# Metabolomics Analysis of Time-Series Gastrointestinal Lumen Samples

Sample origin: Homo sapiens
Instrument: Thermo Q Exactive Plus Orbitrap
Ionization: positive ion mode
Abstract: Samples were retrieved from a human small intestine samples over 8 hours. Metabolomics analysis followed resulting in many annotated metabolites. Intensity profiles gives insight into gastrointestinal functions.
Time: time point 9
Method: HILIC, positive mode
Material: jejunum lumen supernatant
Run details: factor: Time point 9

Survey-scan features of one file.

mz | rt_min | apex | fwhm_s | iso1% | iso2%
255.1133 | 1.17 | 3.4e5 | 3 | - | -
336.2388 | 1.17 | 3.1e5 | 3 | 29 | -
372.3481 | 1.17 | 3.1e5 | 2 | - | -
492.2392 | 1.17 | 2.7e5 | 2 | - | -
348.1644 | 1.17 | 2.7e5 | 5 | - | -
274.2020 | 1.17 | 2.6e5 | 4 | - | -
253.1553 | 1.17 | 2.1e5 | 3 | - | -
509.2658 | 1.18 | 9.0e5 | 3 | 38 | -
537.2972 | 1.18 | 7.0e5 | 3 | 38 | -
309.2278 | 1.18 | 4.5e5 | 3 | - | -
296.1865 | 1.18 | 3.1e5 | 2 | - | -
126.0553 | 1.18 | 2.6e5 | 2 | - | -
326.2545 | 1.18 | 1.9e5 | 2 | - | -
77.0388 | 1.19 | 1.4e6 | 3 | - | -
102.1280 | 1.19 | 1.2e6 | 4 | - | -
336.0756 | 1.19 | 1.0e6 | 2 | - | -
303.1347 | 1.20 | 1.8e6 | 3 | 20 | -
227.1647 | 1.20 | 1.3e6 | 3 | 15 | -
290.2332 | 1.20 | 5.5e5 | 3 | - | -
209.1544 | 1.20 | 4.5e5 | 4 | - | -
255.2074 | 1.20 | 2.9e5 | 2 | - | -
516.4379 | 1.20 | 2.3e5 | 2 | - | -
262.2020 | 1.20 | 2.3e5 | 2 | - | -
471.3805 | 1.21 | 8.9e5 | 2 | 33 | -
214.1469 | 1.21 | 5.9e5 | 16 | - | -
242.1757 | 1.21 | 4.4e5 | 2 | - | -
117.0912 | 1.21 | 3.9e5 | 2 | - | -
259.0753 | 1.21 | 3.1e5 | 2 | - | -
392.2189 | 1.21 | 2.6e5 | 2 | - | -
179.0920 | 1.21 | 2.4e5 | 2 | - | -
481.2344 | 1.21 | 1.9e5 | 2 | - | -
367.0127 | 1.22 | 1.7e6 | 2 | 18 | -
229.1441 | 1.22 | 1.4e6 | 3 | 9 | -
152.1285 | 1.22 | 1.3e6 | 2 | - | -
466.2599 | 1.22 | 1.3e6 | 2 | 32 | -
347.1610 | 1.22 | 1.2e6 | 5 | - | -
89.0599 | 1.22 | 7.3e5 | 2 | - | -
73.0650 | 1.22 | 6.3e5 | 2 | - | -
287.0558 | 1.22 | 4.1e5 | 2 | - | -
196.1187 | 1.22 | 2.7e5 | 2 | - | -
363.2632 | 1.22 | 2.4e5 | 2 | - | -
109.1015 | 1.22 | 9.7e5 | 2 | - | -
217.1915 | 1.22 | 8.8e5 | 2 | - | -
264.1813 | 1.22 | 8.6e5 | 3 | 14 | -
292.2125 | 1.22 | 5.3e5 | 3 | - | -
155.1070 | 1.22 | 5.2e5 | 3 | - | -
203.0822 | 1.22 | 4.3e5 | 2 | - | -
269.1366 | 1.22 | 3.6e5 | 3 | - | -
232.1914 | 1.22 | 3.0e5 | 2 | - | -
196.1553 | 1.22 | 2.3e5 | 6 | - | -
186.1493 | 1.23 | 1.1e6 | 2 | - | -
240.1237 | 1.23 | 6.3e5 | 2 | - | -
240.1447 | 1.23 | 3.2e5 | 2 | - | -
461.3606 | 1.23 | 2.9e5 | 2 | - | -
179.1283 | 1.23 | 2.3e5 | 2 | - | -
223.1183 | 1.23 | 2.1e5 | 2 | - | -
443.3490 | 1.23 | 2.0e5 | 2 | - | -
287.1398 | 1.24 | 1.4e6 | 2 | 13 | -
102.1279 | 1.24 | 1.2e6 | 2 | - | -
94.0653 | 1.24 | 1.1e6 | 1 | 7 | -
119.1422 | 1.24 | 1.0e6 | 2 | - | -
438.2286 | 1.24 | 4.0e5 | 4 | 30 | -
269.1755 | 1.24 | 3.1e5 | 2 | - | -
317.1515 | 1.24 | 3.0e5 | 2 | - | -
169.1227 | 1.24 | 2.5e5 | 3 | - | -
196.0975 | 1.24 | 2.4e5 | 3 | - | -
314.2331 | 1.24 | 2.1e5 | 3 | - | -
437.3748 | 1.24 | 2.0e5 | 3 | 43 | -
483.3775 | 1.25 | 2.4e5 | 2 | - | -
88.1123 | 1.26 | 8.6e5 | 6 | - | -
347.1246 | 1.26 | 8.4e5 | 2 | 15 | -
368.1170 | 1.26 | 4.0e5 | 2 | - | -
520.3128 | 1.26 | 2.3e5 | 2 | - | -
81.0467 | 1.26 | 2.2e5 | 2 | - | -
548.3439 | 1.26 | 2.1e5 | 2 | - | -
158.1179 | 1.27 | 6.1e5 | 3 | - | -
103.0060 | 1.27 | 5.2e5 | 2 | - | -
237.1704 | 1.27 | 4.2e5 | 3 | - | -
95.0857 | 1.27 | 3.8e5 | 3 | - | -
387.1116 | 1.27 | 3.2e5 | 2 | - | -
505.3905 | 1.27 | 2.3e5 | 2 | - | -
167.1071 | 1.27 | 2.2e5 | 5 | - | -
137.0600 | 1.27 | 2.0e5 | 2 | - | -
238.2019 | 1.28 | 7.8e5 | 2 | - | -
146.1179 | 1.28 | 5.8e5 | 2 | - | -
210.1706 | 1.28 | 5.7e5 | 3 | - | -
345.1819 | 1.28 | 4.5e5 | 4 | 21 | -
117.0912 | 1.28 | 3.5e5 | 2 | - | -
232.1547 | 1.28 | 2.6e5 | 2 | - | -
217.0781 | 1.28 | 2.4e5 | 2 | - | -
215.1262 | 1.28 | 2.0e5 | 2 | - | -
344.1736 | 1.28 | 2.0e5 | 2 | - | -
252.0543 | 1.29 | 1.2e6 | 2 | - | -
261.2544 | 1.29 | 9.0e5 | 2 | - | -
514.1388 | 1.29 | 4.9e5 | 2 | - | -
214.1500 | 1.29 | 4.3e5 | 3 | - | -
257.0096 | 1.29 | 2.0e5 | 2 | - | -
165.1126 | 1.30 | 3.3e5 | 2 | - | -
383.0076 | 1.30 | 3.1e5 | 2 | - | -
382.2962 | 1.30 | 2.4e5 | 2 | - | -
527.4039 | 1.30 | 2.2e5 | 2 | 65 | -
181.1591 | 1.30 | 1.8e5 | 2 | - | -
451.1028 | 1.30 | 8.4e5 | 2 | 18 | -
331.1297 | 1.30 | 4.6e5 | 3 | 15 | -
458.3226 | 1.30 | 2.1e5 | 3 | 73 | -
175.0982 | 1.31 | 2.2e6 | 2 | 9 | -
434.0761 | 1.31 | 1.8e6 | 3 | 18 | -
123.1170 | 1.31 | 5.0e5 | 1 | 13 | -
462.1073 | 1.31 | 2.5e5 | 2 | - | -
209.1388 | 1.32 | 6.2e5 | 2 | - | -
417.0495 | 1.32 | 4.9e5 | 2 | - | -
226.1655 | 1.32 | 3.0e5 | 2 | - | -
549.4171 | 1.32 | 3.0e5 | 2 | 52 | -
329.1325 | 1.32 | 2.3e5 | 4 | - | -
125.0712 | 1.32 | 1.9e5 | 9 | - | -
102.1279 | 1.33 | 1.3e6 | 6 | - | -
169.1227 | 1.33 | 4.8e5 | 3 | - | -
107.0857 | 1.33 | 4.8e5 | 3 | - | -
99.0888 | 1.33 | 4.5e5 | 2 | - | -
205.0977 | 1.33 | 3.4e5 | 5 | - | -
480.3356 | 1.33 | 2.2e5 | 2 | 54 | -
151.1120 | 1.33 | 2.0e5 | 3 | - | -
254.2121 | 1.34 | 1.3e6 | 2 | 15 | -
317.2805 | 1.34 | 8.5e5 | 2 | - | -
347.1609 | 1.34 | 8.2e5 | 2 | 19 | -
306.2283 | 1.34 | 6.4e5 | 3 | 19 | -
202.1807 | 1.34 | 5.5e5 | 2 | - | -
571.4297 | 1.34 | 2.0e5 | 2 | 68 | -
226.0537 | 1.34 | 1.3e6 | 2 | 11 | -
597.2718 | 1.34 | 1.2e6 | 3 | 35 | 9
271.1118 | 1.34 | 4.3e5 | 2 | - | -
354.1192 | 1.35 | 9.4e5 | 2 | 15 | -
337.0924 | 1.35 | 6.1e5 | 2 | - | -
163.0393 | 1.35 | 3.7e5 | 2 | - | -
268.1762 | 1.35 | 2.0e5 | 2 | - | -
345.1817 | 1.35 | 1.9e5 | 2 | - | -
84.0446 | 1.36 | 2.6e5 | 3 | - | -
209.0928 | 1.36 | 2.3e5 | 2 | - | -
77.0388 | 1.37 | 1.5e6 | 4 | - | -
258.2071 | 1.37 | 8.5e5 | 2 | - | -
240.1963 | 1.37 | 4.3e5 | 2 | - | -
144.1022 | 1.37 | 3.7e5 | 3 | - | -
334.2232 | 1.37 | 2.7e5 | 2 | - | -
317.1966 | 1.37 | 2.3e5 | 2 | - | -
303.2648 | 1.37 | 2.2e5 | 2 | - | -
362.2542 | 1.37 | 2.0e5 | 2 | - | -
593.4434 | 1.37 | 2.0e5 | 2 | 54 | -
158.0815 | 1.37 | 1.9e5 | 2 | - | -
265.0495 | 1.38 | 2.3e6 | 2 | - | -
110.0603 | 1.38 | 1.4e6 | 2 | - | -
168.0659 | 1.38 | 1.1e6 | 2 | - | -
293.0809 | 1.38 | 7.9e5 | 2 | - | -
338.1386 | 1.38 | 4.0e5 | 2 | - | -
342.1919 | 1.38 | 2.8e5 | 2 | - | -
282.0762 | 1.38 | 2.3e5 | 1 | - | -
214.0325 | 1.38 | 5.5e5 | 12 | - | -
223.1547 | 1.38 | 3.0e5 | 3 | - | -
207.0592 | 1.39 | 3.9e5 | 3 | - | -
188.1648 | 1.39 | 3.8e5 | 2 | - | -
451.1028 | 1.39 | 3.7e5 | 2 | - | -
170.1543 | 1.39 | 2.0e5 | 2 | - | -
615.4556 | 1.40 | 2.3e5 | 2 | 62 | -
374.1274 | 1.40 | 2.5e5 | 2 | - | -
209.1542 | 1.40 | 2.0e5 | 4 | - | -
81.0700 | 1.40 | 1.9e5 | 2 | - | -
180.1750 | 1.41 | 1.1e6 | 2 | 11 | -
208.1701 | 1.41 | 8.1e5 | 3 | - | -
61.0465 | 1.41 | 7.8e5 | 2 | - | -
487.3749 | 1.41 | 6.5e5 | 2 | 25 | -
245.1755 | 1.41 | 5.1e5 | 3 | - | -
163.1484 | 1.41 | 4.8e5 | 2 | - | -
134.0636 | 1.41 | 4.7e5 | 3 | - | -
61.0475 | 1.41 | 4.6e5 | 2 | - | -
181.1591 | 1.41 | 4.2e5 | 2 | - | -
162.0552 | 1.41 | 4.2e5 | 2 | - | -
663.2311 | 1.41 | 3.6e5 | 4 | 45 | -
337.0922 | 1.41 | 3.5e5 | 3 | - | -
227.1645 | 1.41 | 2.7e5 | 3 | - | -
227.1783 | 1.41 | 2.1e5 | 2 | - | -
72.3106 | 1.41 | 2.1e5 | 2 | - | -
417.0492 | 1.41 | 1.9e5 | 4 | - | -
266.1732 | 1.42 | 1.7e6 | 2 | 15 | -
202.1091 | 1.42 | 1.3e6 | 2 | 10 | -
637.4693 | 1.42 | 2.2e5 | 2 | 83 | -
679.2612 | 1.42 | 2.0e5 | 2 | 26 | -
74.0965 | 1.43 | 2.0e6 | 2 | - | -
422.0760 | 1.43 | 3.8e5 | 3 | - | -
631.2412 | 1.43 | 3.5e5 | 5 | 41 | -
198.0589 | 1.43 | 3.3e5 | 2 | - | -
216.1247 | 1.44 | 1.5e6 | 3 | 12 | -
322.1673 | 1.44 | 1.3e6 | 2 | 17 | -
294.1359 | 1.44 | 6.9e5 | 2 | - | -
321.1711 | 1.44 | 3.1e5 | 2 | - | -
370.0963 | 1.44 | 2.6e5 | 2 | 16 | -
293.1398 | 1.44 | 2.1e5 | 2 | - | -
102.1279 | 1.44 | 1.2e6 | 7 | - | -
318.1342 | 1.44 | 2.7e5 | 2 | - | -
419.2184 | 1.45 | 7.2e5 | 2 | 25 | -
447.2496 | 1.45 | 2.9e5 | 2 | - | -
462.1075 | 1.46 | 3.1e5 | 2 | - | -
438.3586 | 1.46 | 2.3e5 | 2 | 40 | -
252.1577 | 1.47 | 4.1e5 | 2 | - | -
451.1027 | 1.47 | 3.8e5 | 2 | - | -
184.1701 | 1.47 | 3.2e5 | 2 | - | -
166.1594 | 1.47 | 2.1e5 | 2 | - | -
439.0315 | 1.47 | 1.9e5 | 2 | 48 | -
266.1029 | 1.47 | 7.9e5 | 3 | 14 | -
412.2448 | 1.47 | 5.8e5 | 2 | - | -
457.3030 | 1.47 | 3.7e5 | 2 | - | -
319.1295 | 1.47 | 2.9e5 | 3 | - | -
257.2228 | 1.47 | 2.5e5 | 2 | - | -
353.1352 | 1.49 | 2.4e5 | 2 | - | -
277.0860 | 1.50 | 2.1e6 | 2 | - | -
322.1438 | 1.50 | 1.0e6 | 2 | - | -
163.0393 | 1.50 | 8.8e5 | 2 | - | -
449.0757 | 1.50 | 8.4e5 | 2 | - | -
369.1187 | 1.50 | 7.8e5 | 2 | - | -
254.0098 | 1.50 | 7.6e5 | 2 | - | -
450.2709 | 1.50 | 2.9e5 | 2 | - | -
84.0810 | 1.50 | 2.2e5 | 38 | - | -
303.1346 | 1.50 | 2.1e5 | 2 | - | -
261.2180 | 1.50 | 2.3e6 | 2 | - | -
110.0603 | 1.50 | 2.3e6 | 2 | - | -
266.0812 | 1.50 | 1.5e6 | 2 | - | -
347.1610 | 1.50 | 1.1e6 | 2 | 27 | -
273.0547 | 1.50 | 7.7e5 | 2 | - | -
169.0975 | 1.50 | 7.7e5 | 2 | - | -
170.1543 | 1.50 | 5.0e5 | 2 | - | -
227.0917 | 1.50 | 4.1e5 | 3 | - | -
217.1076 | 1.50 | 3.6e5 | 2 | - | -
260.0228 | 1.50 | 2.5e5 | 2 | - | -
180.1389 | 1.50 | 2.5e5 | 2 | - | -
285.1237 | 1.50 | 2.0e5 | 2 | - | -
289.1190 | 1.51 | 1.2e6 | 6 | 15 | -
598.2797 | 1.51 | 6.6e5 | 2 | - | -
209.1389 | 1.51 | 3.9e5 | 2 | - | -
448.0919 | 1.51 | 3.0e5 | 3 | - | -
169.0862 | 1.51 | 2.8e5 | 2 | - | -
223.1697 | 1.51 | 1.9e5 | 3 | - | -
253.1340 | 1.51 | 1.9e5 | 2 | - | -
195.1135 | 1.51 | 1.9e5 | 2 | - | -
290.1605 | 1.51 | 1.9e5 | 4 | - | -
184.1336 | 1.52 | 2.4e6 | 2 | - | -
202.1442 | 1.52 | 1.6e6 | 2 | - | -
398.2910 | 1.52 | 1.4e6 | 2 | - | -
599.2868 | 1.52 | 1.3e6 | 2 | 41 | -
331.1296 | 1.52 | 1.1e6 | 2 | - | -
439.3539 | 1.52 | 8.9e5 | 2 | - | -
313.1553 | 1.52 | 4.5e5 | 2 | - | -
497.3484 | 1.52 | 2.9e5 | 2 | - | -
495.3328 | 1.52 | 2.8e5 | 2 | - | -
315.1345 | 1.52 | 2.8e5 | 4 | 17 | -
443.3015 | 1.52 | 2.6e5 | 1 | - | -
240.1601 | 1.52 | 2.3e5 | 1 | - | -
280.1760 | 1.52 | 2.1e5 | 3 | - | -
631.2413 | 1.52 | 1.9e5 | 2 | - | -
227.1281 | 1.52 | 1.9e5 | 2 | - | -
425.3382 | 1.53 | 8.6e5 | 1 | - | -
349.1402 | 1.53 | 8.1e5 | 2 | - | -
305.1866 | 1.53 | 7.5e5 | 1 | - | -
258.1707 | 1.53 | 6.6e5 | 2 | - | -
180.1023 | 1.53 | 5.8e5 | 2 | - | -
123.1171 | 1.53 | 5.1e5 | 1 | - | -
303.2285 | 1.53 | 4.4e5 | 2 | - | -
169.1227 | 1.53 | 2.9e5 | 3 | - | -
370.2596 | 1.53 | 2.5e5 | 4 | - | -
383.1344 | 1.53 | 2.1e5 | 2 | - | -
151.1120 | 1.53 | 1.9e5 | 2 | - | -
144.1023 | 1.54 | 1.6e6 | 2 | - | -
142.1230 | 1.54 | 1.6e6 | 2 | - | -
303.1710 | 1.54 | 1.1e6 | 1 | 23 | -
124.1124 | 1.54 | 6.7e5 | 1 | - | -
107.0858 | 1.54 | 5.6e5 | 2 | - | -
394.2232 | 1.54 | 5.4e5 | 1 | 16 | -
152.1074 | 1.54 | 4.8e5 | 2 | - | -
153.0914 | 1.54 | 4.5e5 | 2 | - | -
125.0964 | 1.54 | 4.4e5 | 2 | - | -
236.0924 | 1.54 | 3.1e5 | 2 | - | -
97.0480 | 1.54 | 2.7e5 | 1 | - | -
135.0806 | 1.54 | 2.0e5 | 1 | - | -
335.1608 | 1.54 | 2.0e5 | 2 | - | -
299.1397 | 1.54 | 1.6e6 | 2 | 19 | -
210.1105 | 1.54 | 7.4e5 | 2 | - | -
74.0966 | 1.55 | 1.9e6 | 5 | - | -
60.0447 | 1.55 | 9.8e5 | 16 | - | -
378.2032 | 1.55 | 6.5e5 | 3 | - | -
330.1581 | 1.55 | 4.5e5 | 3 | - | -
331.1661 | 1.55 | 2.9e5 | 3 | - | -
329.1503 | 1.55 | 1.9e5 | 2 | - | -
123.1000 | 1.56 | 9.4e5 | 25 | - | -
88.1123 | 1.56 | 9.2e5 | 9 | - | -
397.3071 | 1.56 | 7.5e5 | 2 | 21 | -
308.1512 | 1.56 | 4.4e5 | 2 | - | -
214.1092 | 1.56 | 2.3e5 | 7 | - | -
301.1554 | 1.56 | 2.0e5 | 4 | - | -
102.1280 | 1.57 | 1.4e6 | 7 | - | -
460.3755 | 1.57 | 2.3e5 | 3 | - | -
100.0776 | 1.57 | 2.1e5 | 2 | - | -
97.0399 | 1.57 | 7.3e5 | 2 | - | -
86.0602 | 1.57 | 4.6e5 | 2 | - | -
72.0809 | 1.57 | 2.2e5 | 12 | - | -
123.1004 | 1.58 | 7.1e5 | 2 | - | -
468.2828 | 1.58 | 4.0e5 | 3 | 26 | -
513.3409 | 1.58 | 2.1e5 | 5 | - | -
60.0447 | 1.59 | 1.2e6 | 3 | 3 | -
61.0400 | 1.60 | 5.1e5 | 7 | - | -
74.0966 | 1.60 | 2.0e6 | 4 | - | -
77.0387 | 1.60 | 1.5e6 | 3 | 8 | -
214.1501 | 1.60 | 5.3e5 | 2 | - | -
214.0357 | 1.60 | 4.3e5 | 3 | - | -
102.1280 | 1.62 | 1.4e6 | 5 | - | -
135.1019 | 1.62 | 7.8e5 | 39 | - | -
101.0794 | 1.62 | 7.1e5 | 3 | - | -
280.0491 | 1.62 | 2.1e5 | 4 | - | -
118.0865 | 1.63 | 4.1e5 | 3 | - | -
92.0371 | 1.63 | 3.4e5 | 9 | - | -
181.0725 | 1.64 | 7.2e5 | 3 | - | -
89.0599 | 1.66 | 6.9e5 | 3 | - | -
133.0862 | 1.66 | 6.7e5 | 2 | - | -
177.1125 | 1.66 | 3.8e5 | 3 | - | -
434.0761 | 1.66 | 4.4e5 | 2 | - | -
352.1543 | 1.66 | 2.7e5 | 4 | - | -
284.0205 | 1.66 | 2.2e5 | 4 | - | -
326.3789 | 1.67 | 2.1e6 | 2 | 24 | -
72.0809 | 1.67 | 2.0e5 | 4 | - | -
307.0965 | 1.68 | 3.6e5 | 5 | - | -
299.0680 | 1.68 | 2.8e5 | 10 | - | -
79.0214 | 1.69 | 1.4e6 | 3 | - | -
279.0652 | 1.69 | 1.3e6 | 4 | 11 | 5
182.0817 | 1.69 | 1.0e6 | 4 | 9 | -
284.2074 | 1.69 | 4.3e5 | 3 | - | -
277.0860 | 1.71 | 1.6e6 | 5 | 12 | -
322.1439 | 1.71 | 1.4e6 | 6 | 12 | -
254.0099 | 1.71 | 1.0e6 | 7 | 12 | -
484.1282 | 1.71 | 6.4e5 | 3 | 20 | -
388.3946 | 1.71 | 2.9e5 | 2 | - | -
298.3473 | 1.71 | 2.5e5 | 2 | - | -
169.0976 | 1.71 | 2.0e5 | 3 | - | -
89.0599 | 1.72 | 1.4e6 | 2 | - | -
133.0862 | 1.72 | 6.4e5 | 3 | - | -
110.0603 | 1.72 | 5.6e5 | 5 | - | -
173.0789 | 1.72 | 4.1e5 | 3 | - | -
266.0813 | 1.72 | 3.3e5 | 3 | - | -
107.0705 | 1.72 | 2.9e5 | 8 | - | -
762.1745 | 1.72 | 2.0e5 | 2 | - | -
273.0547 | 1.72 | 1.9e5 | 2 | - | -
88.1122 | 1.73 | 8.6e5 | 3 | - | -
60.0447 | 1.73 | 7.2e5 | 5 | - | -
360.3633 | 1.73 | 2.2e6 | 3 | 27 | -
301.1190 | 1.73 | 7.5e5 | 6 | 22 | -
449.0756 | 1.73 | 2.9e5 | 2 | - | -
300.2024 | 1.74 | 1.7e6 | 2 | 15 | -
77.0388 | 1.74 | 1.4e6 | 10 | - | -
368.4259 | 1.74 | 9.3e5 | 2 | 29 | -
299.1398 | 1.74 | 6.1e5 | 7 | 24 | -
283.1758 | 1.74 | 4.6e5 | 2 | - | -
188.1285 | 1.74 | 3.3e5 | 3 | - | -
325.1765 | 1.74 | 2.5e5 | 8 | - | -
241.1189 | 1.74 | 2.4e5 | 3 | - | -
74.0966 | 1.75 | 1.9e6 | 2 | - | -
170.1179 | 1.75 | 6.7e5 | 5 | 12 | -
233.1864 | 1.75 | 4.7e5 | 3 | - | -
208.0971 | 1.75 | 2.6e5 | 3 | - | -
299.1608 | 1.75 | 2.3e5 | 9 | - | -
522.0746 | 1.76 | 9.3e5 | 3 | 20 | -
333.1453 | 1.76 | 7.4e5 | 7 | 23 | -
375.3377 | 1.76 | 3.2e5 | 2 | 33 | -
118.0865 | 1.77 | 6.9e5 | 3 | - | -
225.1236 | 1.77 | 2.4e5 | 4 | - | -
115.0869 | 1.77 | 2.1e5 | 2 | - | -
340.3944 | 1.77 | 2.7e5 | 2 | - | -
344.2288 | 1.78 | 8.5e5 | 3 | 18 | -
214.0351 | 1.79 | 5.2e5 | 10 | - | -
163.1332 | 1.80 | 1.0e6 | 18 | - | -
60.0447 | 1.80 | 7.9e5 | 5 | - | -
214.1445 | 1.80 | 4.0e5 | 3 | - | -
312.3633 | 1.80 | 3.2e5 | 2 | - | -
396.1121 | 1.80 | 1.2e6 | 5 | 22 | -
304.3007 | 1.81 | 2.1e6 | 2 | 20 | -
388.2550 | 1.81 | 7.8e5 | 2 | 16 | -
213.0988 | 1.81 | 4.5e5 | 11 | - | -
156.1023 | 1.81 | 4.1e5 | 7 | - | -
219.1709 | 1.81 | 3.0e5 | 5 | - | -
352.1542 | 1.81 | 3.0e5 | 5 | - | -
445.2134 | 1.81 | 3.0e5 | 2 | 23 | -
307.0963 | 1.81 | 2.7e5 | 5 | - | -
424.1433 | 1.81 | 1.9e5 | 5 | - | -
239.1494 | 1.82 | 1.3e6 | 4 | 12 | -
262.0387 | 1.82 | 1.2e6 | 5 | 10 | 3
256.1760 | 1.82 | 7.7e5 | 4 | 10 | -
276.1195 | 1.82 | 2.5e5 | 2 | - | -
174.1130 | 1.82 | 2.3e5 | 7 | - | -
101.0793 | 1.83 | 7.8e5 | 20 | - | -
284.3319 | 1.84 | 6.0e5 | 2 | 19 | -
279.0652 | 1.84 | 5.7e5 | 6 | - | -
204.1136 | 1.84 | 5.7e5 | 3 | 12 | -
230.1030 | 1.84 | 5.1e5 | 3 | - | -
275.1608 | 1.84 | 3.3e5 | 3 | - | -
432.2811 | 1.85 | 3.8e5 | 3 | - | -
201.0873 | 1.85 | 2.1e5 | 2 | - | -
